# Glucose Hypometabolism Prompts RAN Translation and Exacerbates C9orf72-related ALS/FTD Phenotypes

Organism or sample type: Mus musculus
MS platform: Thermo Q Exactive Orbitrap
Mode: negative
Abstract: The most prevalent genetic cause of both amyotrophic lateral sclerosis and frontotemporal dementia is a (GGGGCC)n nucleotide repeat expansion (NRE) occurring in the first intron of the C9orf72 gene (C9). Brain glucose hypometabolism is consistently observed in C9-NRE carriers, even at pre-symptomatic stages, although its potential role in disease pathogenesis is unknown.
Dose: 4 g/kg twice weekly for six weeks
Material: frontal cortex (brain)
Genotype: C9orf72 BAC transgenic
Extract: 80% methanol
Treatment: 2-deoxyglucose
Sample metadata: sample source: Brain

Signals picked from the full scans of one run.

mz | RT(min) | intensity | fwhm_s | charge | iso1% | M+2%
292.072 | 9.58 | 1.2e5 | 11 | - | - | -
86.025 | 9.58 | 3.5e4 | 50 | - | - | -
413.131 | 9.58 | 3.1e4 | 10 | - | - | -
125.044 | 9.58 | 3.0e4 | 125 | - | - | -
159.102 | 9.58 | 2.6e4 | 32 | - | - | -
346.127 | 9.58 | 2.5e4 | 8 | - | - | -
518.234 | 9.60 | 8.6e4 | 10 | - | - | -
253.019 | 9.60 | 4.5e4 | 10 | - | - | -
177.034 | 9.60 | 3.4e4 | 13 | - | - | -
911.442 | 9.60 | 3.4e4 | 7 | - | - | -
182.046 | 9.60 | 3.0e4 | 58 | - | - | -
130.057 | 9.62 | 3.3e5 | 16 | - | - | -
343.050 | 9.62 | 3.0e5 | 13 | 1 | 9 | -
130.101 | 9.62 | 2.0e5 | 6 | - | - | -
649.303 | 9.62 | 1.6e5 | 11 | 1 | 31 | -
288.051 | 9.62 | 1.3e5 | 16 | - | - | -
88.062 | 9.62 | 1.3e5 | 6 | - | - | -
89.037 | 9.62 | 1.2e5 | 12 | - | - | -
197.012 | 9.62 | 1.2e5 | 13 | - | - | -
125.900 | 9.62 | 9.1e4 | 14 | - | - | -
322.089 | 9.62 | 8.9e4 | 13 | - | - | -
342.054 | 9.62 | 8.0e4 | 13 | - | - | -
163.061 | 9.62 | 7.8e4 | 16 | - | - | -
228.039 | 9.62 | 6.1e4 | 22 | - | - | -
129.859 | 9.62 | 5.6e4 | 12 | - | - | -
780.372 | 9.62 | 5.0e4 | 12 | - | - | -
130.266 | 9.62 | 4.4e4 | 8 | - | - | -
304.068 | 9.62 | 3.9e4 | 11 | - | - | -
87.927 | 9.62 | 3.7e4 | 10 | - | - | -
209.989 | 9.62 | 3.5e4 | 32 | - | - | -
436.023 | 9.62 | 3.2e4 | 14 | - | - | -
273.109 | 9.62 | 2.9e4 | 7 | - | - | -
115.021 | 9.62 | 2.6e4 | 10 | - | - | -
166.039 | 9.64 | 2.8e5 | 12 | - | - | -
88.037 | 9.64 | 2.0e5 | 13 | - | - | -
88.043 | 9.64 | 1.6e5 | 13 | - | - | -
88.018 | 9.64 | 1.4e5 | 5 | - | - | -
282.033 | 9.64 | 1.4e5 | 12 | - | - | -
237.124 | 9.64 | 8.0e4 | 53 | - | - | -
88.045 | 9.64 | 6.5e4 | 13 | - | - | -
321.105 | 9.64 | 6.3e4 | 10 | - | - | -
88.035 | 9.64 | 5.2e4 | 16 | - | - | -
220.093 | 9.64 | 4.3e4 | 14 | - | - | -
785.408 | 9.66 | 2.6e5 | 11 | 1 | 37 | -
523.270 | 9.66 | 2.5e5 | 10 | 1 | 19 | -
226.050 | 9.66 | 1.2e5 | 14 | - | - | -
262.128 | 9.66 | 7.6e4 | 11 | - | - | -
545.252 | 9.66 | 6.7e4 | 22 | - | - | -
359.099 | 9.66 | 6.0e4 | 14 | - | - | -
97.028 | 9.66 | 5.3e4 | 12 | - | - | -
245.043 | 9.66 | 4.7e4 | 10 | - | - | -
299.105 | 9.66 | 3.2e4 | 10 | - | - | -
238.108 | 9.66 | 2.5e4 | 24 | - | - | -
297.108 | 9.68 | 1.2e5 | 10 | - | - | -
293.997 | 9.68 | 9.6e4 | 14 | - | - | -
299.087 | 9.68 | 9.1e4 | 20 | - | - | -
916.478 | 9.68 | 7.7e4 | 12 | - | - | -
224.034 | 9.68 | 6.8e4 | 12 | - | - | -
118.918 | 9.68 | 6.1e4 | 27 | - | - | -
430.147 | 9.68 | 4.3e4 | 13 | - | - | -
366.108 | 9.68 | 3.5e4 | 14 | - | - | -
427.146 | 9.68 | 3.0e4 | 7 | - | - | -
130.068 | 9.70 | 1.8e5 | 12 | - | - | -
143.046 | 9.70 | 1.7e5 | 10 | - | - | -
226.012 | 9.70 | 1.6e5 | 46 | - | - | -
108.020 | 9.70 | 1.5e5 | 24 | - | - | -
210.983 | 9.70 | 1.5e5 | 34 | - | - | -
168.035 | 9.70 | 8.6e4 | 13 | - | - | -
130.071 | 9.70 | 7.9e4 | 11 | - | - | -
297.046 | 9.70 | 7.5e4 | 16 | - | - | -
188.020 | 9.70 | 6.8e4 | 23 | - | - | -
190.072 | 9.70 | 6.4e4 | 13 | - | - | -
341.149 | 9.70 | 6.2e4 | 24 | - | - | -
135.031 | 9.70 | 6.1e4 | 8 | - | - | -
247.118 | 9.70 | 5.5e4 | 10 | - | - | -
228.009 | 9.70 | 5.2e4 | 46 | - | - | -
304.981 | 9.70 | 4.9e4 | 8 | - | - | -
313.004 | 9.70 | 3.9e4 | 42 | - | - | -
155.035 | 9.70 | 3.7e4 | 59 | - | - | -
286.970 | 9.70 | 3.7e4 | 6 | - | - | -
273.120 | 9.70 | 3.5e4 | 11 | - | - | -
130.073 | 9.70 | 3.4e4 | 13 | - | - | -
96.020 | 9.70 | 3.1e4 | 21 | - | - | -
138.987 | 9.70 | 3.0e4 | 56 | - | - | -
191.039 | 9.70 | 2.9e4 | 40 | - | - | -
256.236 | 9.70 | 2.9e4 | 58 | - | - | -
253.130 | 9.72 | 3.3e5 | 11 | 1 | 14 | -
211.083 | 9.72 | 2.3e5 | 11 | - | - | -
361.007 | 9.72 | 2.0e5 | 18 | 1 | 17 | -
211.039 | 9.72 | 1.5e5 | 12 | - | - | -
279.035 | 9.72 | 8.9e4 | 11 | - | - | -
203.067 | 9.72 | 4.9e4 | 8 | - | - | -
266.070 | 9.72 | 4.1e4 | 17 | - | - | -
317.062 | 9.72 | 4.0e4 | 7 | - | - | -
100.040 | 9.72 | 3.7e4 | 46 | - | - | -
115.015 | 9.72 | 3.4e4 | 63 | - | - | -
152.044 | 9.74 | 1.5e5 | 24 | - | - | -
367.105 | 9.74 | 1.2e5 | 17 | - | - | -
130.014 | 9.74 | 7.0e4 | 61 | - | - | -
285.082 | 9.74 | 5.1e4 | 11 | - | - | -
360.010 | 9.74 | 5.0e4 | 19 | - | - | -
215.114 | 9.74 | 4.9e4 | 12 | - | - | -
113.048 | 9.74 | 4.7e4 | 33 | - | - | -
119.030 | 9.74 | 3.8e4 | 6 | - | - | -
339.109 | 9.74 | 2.9e4 | 5 | - | - | -
202.083 | 9.74 | 2.9e4 | 8 | - | - | -
166.062 | 9.74 | 2.9e4 | 11 | - | - | -
185.118 | 9.74 | 2.6e4 | 11 | - | - | -
201.113 | 9.74 | 2.6e4 | 19 | - | - | -
301.067 | 9.74 | 2.5e4 | 7 | - | - | -
676.321 | 9.76 | 6.9e4 | 18 | - | - | -
248.071 | 9.76 | 5.1e4 | 16 | - | - | -
136.007 | 9.76 | 4.0e4 | 12 | - | - | -
335.073 | 9.76 | 3.9e4 | 10 | - | - | -
99.045 | 9.76 | 3.5e4 | 53 | - | - | -
98.007 | 9.76 | 3.5e4 | 10 | - | - | -
238.050 | 9.76 | 3.4e4 | 13 | - | - | -
95.980 | 9.76 | 2.6e4 | 12 | - | - | -
250.056 | 9.76 | 2.4e4 | 15 | - | - | -
273.988 | 9.78 | 5.5e4 | 16 | - | - | -
298.081 | 9.78 | 4.1e4 | 12 | - | - | -
359.150 | 9.78 | 4.0e4 | 10 | - | - | -
169.007 | 9.78 | 3.7e4 | 12 | - | - | -
125.018 | 9.80 | 2.6e5 | 12 | - | - | -
228.081 | 9.80 | 2.0e5 | 13 | - | - | -
125.047 | 9.80 | 6.1e4 | 32 | - | - | -
306.100 | 9.80 | 3.7e4 | 7 | - | - | -
180.030 | 9.80 | 2.4e4 | 11 | - | - | -
309.094 | 9.82 | 3.0e5 | 11 | 1 | 18 | -
189.040 | 9.82 | 2.6e5 | 10 | - | - | -
161.056 | 9.82 | 2.3e5 | 10 | - | - | -
113.055 | 9.82 | 1.7e5 | 49 | - | - | -
436.164 | 9.82 | 9.4e4 | 12 | - | - | -
472.178 | 9.82 | 9.3e4 | 11 | - | - | -
214.039 | 9.82 | 9.1e4 | 12 | - | - | -
141.980 | 9.82 | 8.6e4 | 13 | - | - | -
378.104 | 9.82 | 6.5e4 | 12 | - | - | -
98.967 | 9.82 | 5.8e4 | 55 | - | - | -
328.078 | 9.82 | 5.6e4 | 18 | - | - | -
358.135 | 9.82 | 4.4e4 | 10 | - | - | -
220.082 | 9.82 | 4.1e4 | 17 | - | - | -
126.031 | 9.84 | 3.3e5 | 54 | - | - | -
74.025 | 9.84 | 2.9e5 | 12 | - | - | -
290.088 | 9.84 | 2.7e5 | 12 | 1 | 9 | -
242.051 | 9.84 | 2.2e5 | 12 | - | - | -
72.009 | 9.84 | 1.4e5 | 10 | - | - | -
344.156 | 9.84 | 1.2e5 | 8 | - | - | -
225.098 | 9.84 | 1.2e5 | 12 | - | - | -
212.023 | 9.84 | 1.2e5 | 10 | - | - | -
174.012 | 9.84 | 1.1e5 | 42 | - | - | -
119.048 | 9.84 | 6.4e4 | 11 | - | - | -
300.002 | 9.84 | 5.6e4 | 7 | - | - | -
238.093 | 9.84 | 5.5e4 | 13 | - | - | -
318.012 | 9.84 | 4.6e4 | 8 | - | - | -
201.077 | 9.84 | 3.5e4 | 31 | - | - | -
142.014 | 9.84 | 3.2e4 | 51 | - | - | -
327.104 | 9.84 | 3.0e4 | 7 | - | - | -
162.041 | 9.84 | 2.9e4 | 33 | - | - | -
330.023 | 9.84 | 2.7e4 | 23 | - | - | -
249.120 | 9.84 | 2.7e4 | 11 | - | - | -
184.028 | 9.84 | 2.7e4 | 7 | - | - | -
176.056 | 9.84 | 2.6e4 | 6 | - | - | -
185.045 | 9.84 | 2.4e4 | 43 | - | - | -
100.012 | 9.84 | 2.4e4 | 23 | - | - | -
71.014 | 9.86 | 1.3e5 | 52 | - | - | -
460.167 | 9.86 | 6.8e4 | 9 | - | - | -
83.014 | 9.86 | 5.0e4 | 29 | - | - | -
170.043 | 9.86 | 3.8e4 | 10 | - | - | -
213.026 | 9.86 | 3.7e4 | 34 | - | - | -
262.056 | 9.86 | 2.9e4 | 8 | - | - | -
166.018 | 9.86 | 2.9e4 | 27 | - | - | -
188.067 | 9.86 | 2.8e4 | 9 | - | - | -
138.056 | 9.86 | 2.7e4 | 32 | - | - | -
161.045 | 9.89 | 2.0e5 | 41 | - | - | -
110.036 | 9.89 | 1.3e5 | 60 | - | - | -
334.125 | 9.89 | 1.1e5 | 12 | - | - | -
283.068 | 9.89 | 1.0e5 | 12 | - | - | -
253.031 | 9.89 | 8.4e4 | 34 | - | - | -
245.114 | 9.89 | 7.8e4 | 11 | - | - | -
132.868 | 9.89 | 6.6e4 | 34 | - | - | -
377.085 | 9.89 | 3.9e4 | 11 | - | - | -
276.018 | 9.89 | 3.6e4 | 28 | - | - | -
88.988 | 9.89 | 2.9e4 | 39 | - | - | -
139.999 | 9.89 | 2.8e4 | 33 | - | - | -
257.175 | 9.89 | 2.5e4 | 8 | - | - | -
404.104 | 9.89 | 2.5e4 | 7 | - | - | -
73.029 | 9.91 | 2.6e5 | 17 | - | - | -
206.030 | 9.91 | 2.4e5 | 40 | - | - | -
193.071 | 9.91 | 2.3e5 | 11 | - | - | -
271.102 | 9.91 | 1.8e5 | 12 | - | - | -
242.016 | 9.91 | 1.6e5 | 10 | - | - | -
293.015 | 9.91 | 1.5e5 | 11 | 1 | 22 | -
294.013 | 9.91 | 1.0e5 | 10 | - | - | -
369.993 | 9.91 | 8.1e4 | 13 | - | - | -
175.024 | 9.91 | 8.0e4 | 20 | - | - | -
307.113 | 9.91 | 4.8e4 | 17 | - | - | -
236.953 | 9.91 | 4.1e4 | 13 | - | - | -
311.109 | 9.91 | 3.5e4 | 10 | - | - | -
280.067 | 9.91 | 3.5e4 | 7 | - | - | -
237.950 | 9.91 | 2.6e4 | 17 | - | - | -
235.953 | 9.93 | 3.5e5 | 21 | - | - | -
131.046 | 9.93 | 3.3e5 | 13 | - | - | -
174.040 | 9.93 | 3.1e5 | 28 | - | - | -
347.061 | 9.93 | 1.9e5 | 12 | 1 | 14 | -
328.027 | 9.93 | 1.5e5 | 16 | - | - | -
252.984 | 9.93 | 1.3e5 | 10 | - | - | -
137.986 | 9.93 | 1.3e5 | 37 | - | - | -
270.994 | 9.93 | 1.1e5 | 11 | - | - | -
369.067 | 9.93 | 1.0e5 | 17 | - | - | -
313.931 | 9.93 | 9.4e4 | 18 | - | - | -
307.067 | 9.93 | 8.9e4 | 12 | - | - | -
305.011 | 9.93 | 5.5e4 | 12 | - | - | -
223.082 | 9.93 | 4.6e4 | 13 | - | - | -
89.028 | 9.93 | 4.5e4 | 20 | - | - | -
159.041 | 9.93 | 4.4e4 | 11 | - | - | -
193.023 | 9.93 | 4.2e4 | 50 | - | - | -
262.005 | 9.93 | 3.9e4 | 12 | - | - | -
365.116 | 9.93 | 2.8e4 | 10 | - | - | -
406.902 | 9.93 | 2.5e4 | 21 | - | - | -
315.093 | 9.95 | 1.4e5 | 9 | - | - | -
135.024 | 9.95 | 1.2e5 | 5 | - | - | -
122.976 | 9.95 | 7.9e4 | 32 | - | - | -
239.059 | 9.95 | 6.8e4 | 12 | - | - | -
187.109 | 9.95 | 5.9e4 | 10 | - | - | -
200.053 | 9.95 | 5.5e4 | 17 | - | - | -
333.995 | 9.95 | 5.2e4 | 12 | - | - | -
259.091 | 9.95 | 4.2e4 | 12 | - | - | -
134.865 | 9.95 | 4.1e4 | 32 | - | - | -
166.054 | 9.95 | 4.1e4 | 27 | - | - | -
210.034 | 9.95 | 3.8e4 | 34 | - | - | -
477.145 | 9.95 | 3.6e4 | 15 | - | - | -
321.063 | 9.95 | 3.6e4 | 6 | - | - | -
135.022 | 9.95 | 2.8e4 | 15 | - | - | -
284.267 | 9.95 | 2.5e4 | 33 | - | - | -
351.005 | 9.97 | 4.8e4 | 17 | - | - | -
325.077 | 9.97 | 3.6e4 | 9 | - | - | -
295.102 | 9.97 | 3.3e4 | 11 | - | - | -
144.078 | 9.97 | 3.0e4 | 7 | - | - | -
334.991 | 9.99 | 2.2e5 | 13 | 1 | 11 | -
309.046 | 9.99 | 2.0e5 | 10 | - | - | -
122.025 | 9.99 | 1.8e5 | 21 | - | - | -
239.003 | 9.99 | 1.7e5 | 11 | - | - | -
316.980 | 9.99 | 1.6e5 | 12 | - | - | -
326.073 | 9.99 | 6.2e4 | 10 | - | - | -
346.089 | 9.99 | 4.4e4 | 24 | - | - | -
258.011 | 9.99 | 3.4e4 | 12 | - | - | -
279.052 | 9.99 | 3.4e4 | 5 | - | - | -
178.072 | 9.99 | 3.3e4 | 11 | - | - | -
394.958 | 9.99 | 3.2e4 | 12 | - | - | -
130.957 | 9.99 | 2.7e4 | 24 | - | - | -
224.803 | 9.99 | 2.5e4 | 23 | - | - | -
309.994 | 10.01 | 9.6e4 | 12 | 1 | 24 | -
223.020 | 10.01 | 5.8e4 | 11 | - | - | -
140.986 | 10.01 | 5.6e4 | 26 | - | - | -
238.007 | 10.01 | 4.8e4 | 15 | - | - | -
294.069 | 10.01 | 4.8e4 | 16 | - | - | -
99.020 | 10.01 | 3.8e4 | 63 | - | - | -
315.984 | 10.01 | 3.7e4 | 17 | - | - | -
271.067 | 10.01 | 3.3e4 | 5 | - | - | -
116.972 | 10.01 | 2.5e4 | 15 | - | - | -
386.972 | 10.03 | 2.8e5 | 11 | 1 | 14 | 11
99.006 | 10.03 | 2.3e5 | 28 | - | - | -
310.992 | 10.03 | 9.1e4 | 10 | - | - | -
135.071 | 10.03 | 5.2e4 | 13 | - | - | -
158.126 | 10.03 | 3.5e4 | 36 | - | - | -
119.039 | 10.03 | 3.3e4 | 7 | - | - | -
203.023 | 10.03 | 2.7e4 | 11 | - | - | -
232.924 | 10.05 | 1.9e5 | 15 | - | - | -
173.957 | 10.05 | 1.7e5 | 17 | - | - | -
154.947 | 10.05 | 1.2e5 | 18 | - | - | -
174.954 | 10.05 | 1.2e5 | 17 | - | - | -
154.018 | 10.05 | 7.9e4 | 11 | - | - | -
182.997 | 10.05 | 6.4e4 | 27 | - | - | -
281.977 | 10.05 | 6.1e4 | 9 | - | - | -
310.902 | 10.05 | 5.4e4 | 9 | - | - | -
167.013 | 10.05 | 4.8e4 | 9 | - | - | -
236.065 | 10.05 | 4.3e4 | 7 | - | - | -
464.949 | 10.05 | 3.5e4 | 10 | - | - | -
202.083 | 10.05 | 3.1e4 | 7 | - | - | -
233.924 | 10.05 | 3.0e4 | 11 | - | - | -
292.891 | 10.05 | 2.9e4 | 6 | - | - | -
258.920 | 10.05 | 2.8e4 | 12 | - | - | -
161.009 | 10.07 | 1.4e5 | 18 | - | - | -
108.012 | 10.07 | 1.1e5 | 11 | - | - | -
116.928 | 10.07 | 6.7e4 | 17 | - | - | -
292.946 | 10.07 | 5.6e4 | 14 | - | - | -
191.067 | 10.07 | 5.5e4 | 12 | - | - | -
382.995 | 10.07 | 4.8e4 | 10 | - | - | -
336.898 | 10.07 | 4.3e4 | 14 | - | - | -
233.978 | 10.07 | 4.1e4 | 20 | - | - | -
209.934 | 10.07 | 4.1e4 | 18 | - | - | -
299.006 | 10.07 | 3.6e4 | 10 | - | - | -
328.964 | 10.07 | 3.5e4 | 12 | - | - | -
172.025 | 10.07 | 3.2e4 | 54 | - | - | -
276.931 | 10.07 | 3.0e4 | 12 | - | - | -
238.072 | 10.07 | 2.7e4 | 6 | - | - | -
212.075 | 10.07 | 2.5e4 | 18 | - | - | -
135.971 | 10.09 | 2.2e5 | 122 | - | - | -
383.046 | 10.09 | 1.6e5 | 18 | 1 | 17 | -
210.931 | 10.09 | 1.6e5 | 20 | - | - | -
419.008 | 10.09 | 1.2e5 | 9 | - | - | -
125.900 | 10.09 | 1.0e5 | 41 | - | - | -
272.883 | 10.09 | 9.6e4 | 11 | - | - | -
364.984 | 10.09 | 8.4e4 | 16 | - | - | -
381.031 | 10.09 | 8.1e4 | 14 | - | - | -
401.057 | 10.09 | 8.0e4 | 17 | - | - | -
390.981 | 10.09 | 7.8e4 | 18 | - | - | -
496.985 | 10.09 | 7.8e4 | 9 | - | - | -
442.962 | 10.09 | 6.9e4 | 9 | - | - | -
195.906 | 10.09 | 6.4e4 | 13 | - | - | -
440.946 | 10.09 | 5.0e4 | 7 | - | - | -
132.982 | 10.09 | 5.0e4 | 28 | - | - | -
587.158 | 10.09 | 4.4e4 | 6 | - | - | -
288.909 | 10.09 | 3.8e4 | 15 | - | - | -
243.062 | 10.09 | 3.6e4 | 11 | - | - | -
214.833 | 10.09 | 3.5e4 | 15 | - | - | -
238.050 | 10.09 | 3.5e4 | 7 | - | - | -
139.007 | 10.09 | 3.4e4 | 27 | - | - | -
234.976 | 10.09 | 3.4e4 | 18 | - | - | -
435.054 | 10.09 | 3.0e4 | 5 | - | - | -
226.039 | 10.09 | 2.5e4 | 9 | - | - | -
437.070 | 10.11 | 1.4e5 | 10 | - | - | -
228.000 | 10.11 | 1.1e5 | 27 | - | - | -
300.039 | 10.11 | 4.7e4 | 23 | - | - | -
160.061 | 10.11 | 4.7e4 | 23 | - | - | -
376.136 | 10.11 | 4.3e4 | 11 | - | - | -
320.092 | 10.11 | 4.1e4 | 8 | - | - | -
533.135 | 10.11 | 3.1e4 | 5 | - | - | -
320.062 | 10.11 | 3.0e4 | 26 | - | - | -
227.201 | 10.11 | 2.8e4 | 20 | - | - | -
375.949 | 10.13 | 2.9e5 | 6 | 1 | 14 | 13
122.025 | 10.13 | 1.9e5 | 20 | - | - | -
156.998 | 10.13 | 1.3e5 | 154 | - | - | -
313.113 | 10.13 | 9.4e4 | 16 | - | - | -
397.004 | 10.13 | 4.1e4 | 5 | - | - | -
299.969 | 10.15 | 2.0e5 | 6 | - | - | -
365.135 | 10.15 | 8.6e4 | 12 | - | - | -
152.996 | 10.15 | 8.1e4 | 11 | - | - | -
336.105 | 10.15 | 7.1e4 | 10 | - | - | -
216.087 | 10.15 | 7.0e4 | 12 | - | - | -
487.178 | 10.15 | 6.0e4 | 11 | - | - | -
174.088 | 10.15 | 5.9e4 | 10 | - | - | -
149.944 | 10.15 | 4.5e4 | 30 | - | - | -
202.072 | 10.15 | 4.3e4 | 44 | - | - | -
370.057 | 10.15 | 3.6e4 | 5 | - | - | -
189.077 | 10.15 | 3.2e4 | 33 | - | - | -
257.176 | 10.15 | 3.2e4 | 16 | - | - | -
419.956 | 10.15 | 2.8e4 | 5 | - | - | -
377.085 | 10.15 | 2.7e4 | 7 | - | - | -
109.029 | 10.15 | 2.7e4 | 15 | - | - | -
89.002 | 10.15 | 2.5e4 | 29 | - | - | -
401.130 | 10.17 | 2.4e5 | 11 | - | - | -
298.971 | 10.17 | 2.0e5 | 6 | - | - | -
149.045 | 10.17 | 2.0e5 | 12 | - | - | -
341.108 | 10.17 | 1.5e5 | 12 | - | - | -
79.957 | 10.17 | 1.3e5 | 6 | - | - | -
418.000 | 10.17 | 8.7e4 | 5 | - | - | -
245.114 | 10.17 | 6.8e4 | 10 | - | - | -
306.076 | 10.17 | 5.7e4 | 22 | - | - | -
120.012 | 10.17 | 4.6e4 | 17 | - | - | -
212.834 | 10.17 | 4.5e4 | 15 | - | - | -
404.104 | 10.17 | 3.9e4 | 5 | - | - | -
218.030 | 10.17 | 3.0e4 | 22 | - | - | -
191.056 | 10.19 | 1.3e5 | 13 | - | - | -
401.946 | 10.19 | 9.9e4 | 6 | - | - | -
169.087 | 10.19 | 9.8e4 | 500 | - | - | -
372.970 | 10.19 | 7.8e4 | 15 | - | - | -
646.047 | 10.19 | 7.7e4 | 7 | - | - | -
279.077 | 10.19 | 6.0e4 | 8 | - | - | -
341.979 | 10.19 | 4.7e4 | 5 | - | - | -
155.071 | 10.19 | 4.1e4 | 122 | - | - | -
169.050 | 10.19 | 2.7e4 | 22 | - | - | -
92.975 | 10.19 | 2.7e4 | 18 | - | - | -
289.983 | 10.21 | 2.1e5 | 13 | - | - | -
178.044 | 10.21 | 1.6e5 | 86 | - | - | -
136.991 | 10.21 | 1.5e5 | 148 | - | - | -
147.946 | 10.21 | 9.3e4 | 86 | - | - | -
303.051 | 10.21 | 6.4e4 | 7 | - | - | -
179.014 | 10.21 | 5.5e4 | 33 | - | - | -
243.038 | 10.21 | 5.3e4 | 7 | - | - | -
396.018 | 10.21 | 5.2e4 | 15 | - | - | -
145.041 | 10.21 | 4.7e4 | 7 | - | - | -
129.092 | 10.21 | 4.2e4 | 34 | - | - | -
175.061 | 10.21 | 4.0e4 | 11 | - | - | -
291.027 | 10.21 | 3.7e4 | 12 | - | - | -
214.047 | 10.21 | 3.4e4 | 18 | - | - | -
188.056 | 10.21 | 3.4e4 | 7 | - | - | -
227.065 | 10.23 | 3.1e5 | 18 | - | - | -
103.003 | 10.23 | 1.5e5 | 11 | - | - | -
299.027 | 10.23 | 1.0e5 | 21 | - | - | -
156.005 | 10.23 | 9.4e4 | 104 | - | - | -
307.067 | 10.23 | 6.8e4 | 7 | - | - | -
161.056 | 10.23 | 5.8e4 | 13 | - | - | -
239.140 | 10.23 | 5.0e4 | 14 | - | - | -
896.075 | 10.23 | 4.0e4 | 13 | - | - | -
294.993 | 10.25 | 3.3e5 | 17 | - | - | -
211.001 | 10.25 | 2.1e5 | 12 | - | - | -
118.918 | 10.25 | 1.1e5 | 8 | - | - | -
286.978 | 10.25 | 6.4e4 | 26 | - | - | -
237.061 | 10.25 | 5.1e4 | 8 | - | - | -
